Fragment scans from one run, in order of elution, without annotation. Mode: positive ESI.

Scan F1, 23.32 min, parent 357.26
vs (50-100%)	357.33
m (4-15%)	276.00,317.04,339.18
w (0-4%)	184.99,235.25,248.98,259.33,288.78,301.04,302.26,311.37,315.34,316.03

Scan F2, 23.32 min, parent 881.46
vs (50-100%)	838.53,839.37
s (15-50%)	453.10,540.46,864.44
m (4-15%)	345.96,536.71,539.24,741.47,781.56,809.23,822.73,837.33,846.49

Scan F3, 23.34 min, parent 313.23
vs (50-100%)	313.23
s (15-50%)	295.18
m (4-15%)	267.12
w (0-4%)	144.98,197.12,205.14,239.13,253.29,263.07,271.05,272.04,280.88,281.45,299.39

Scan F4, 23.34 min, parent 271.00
vs (50-100%)	225.84
s (15-50%)	252.05,253.08
m (4-15%)	271.17
w (0-4%)	156.19,165.99,210.01,214.14,215.13

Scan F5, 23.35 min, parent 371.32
vs (50-100%)	146.92,258.94,353.25
s (15-50%)	128.88,299.33,313.25,371.38
m (4-15%)	201.28,221.10,240.58,241.16,255.98,312.39,329.97

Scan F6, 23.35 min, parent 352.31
vs (50-100%)	335.22
s (15-50%)	334.22,352.23
m (4-15%)	271.07,307.14,311.89,316.30,317.16,320.27,322.33,343.91
w (0-4%)	169.24,199.98,308.49

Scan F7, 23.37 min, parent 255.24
vs (50-100%)	130.06
s (15-50%)	87.90
m (4-15%)	155.99,237.23
w (0-4%)	255.24

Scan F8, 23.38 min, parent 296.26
vs (50-100%)	279.14
s (15-50%)	278.18
m (4-15%)	121.07,140.93,156.18,183.03,195.13,243.13,261.12,296.26
w (0-4%)	139.03,233.23,241.13,254.93

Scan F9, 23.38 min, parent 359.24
vs (50-100%)	359.27
s (15-50%)	317.99,341.27
m (4-15%)	185.25,201.21,276.19,278.02,295.00,299.18,313.40,314.04,322.69,332.20,342.15

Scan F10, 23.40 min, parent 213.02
vs (50-100%)	166.92,195.09
s (15-50%)	94.09,119.03,157.10,169.88,170.92,171.93,213.14
m (4-15%)	87.93,96.93,137.37,176.92,192.52

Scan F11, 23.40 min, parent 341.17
vs (50-100%)	285.15
m (4-15%)	229.04,296.22,323.08

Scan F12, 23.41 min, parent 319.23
vs (50-100%)	301.30,319.19
s (15-50%)	191.03,255.33,273.14
m (4-15%)	147.07,154.99,177.15,225.16,227.33,245.69,283.32,291.46,297.52

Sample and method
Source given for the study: sea water
Instrument: TSQ Vantage (Thermo Scientific)
Setting: coastal bay, surface water
Material: surface seawater
Method: reverse phase LC, TSQ Vantage SRM, ESI
Title: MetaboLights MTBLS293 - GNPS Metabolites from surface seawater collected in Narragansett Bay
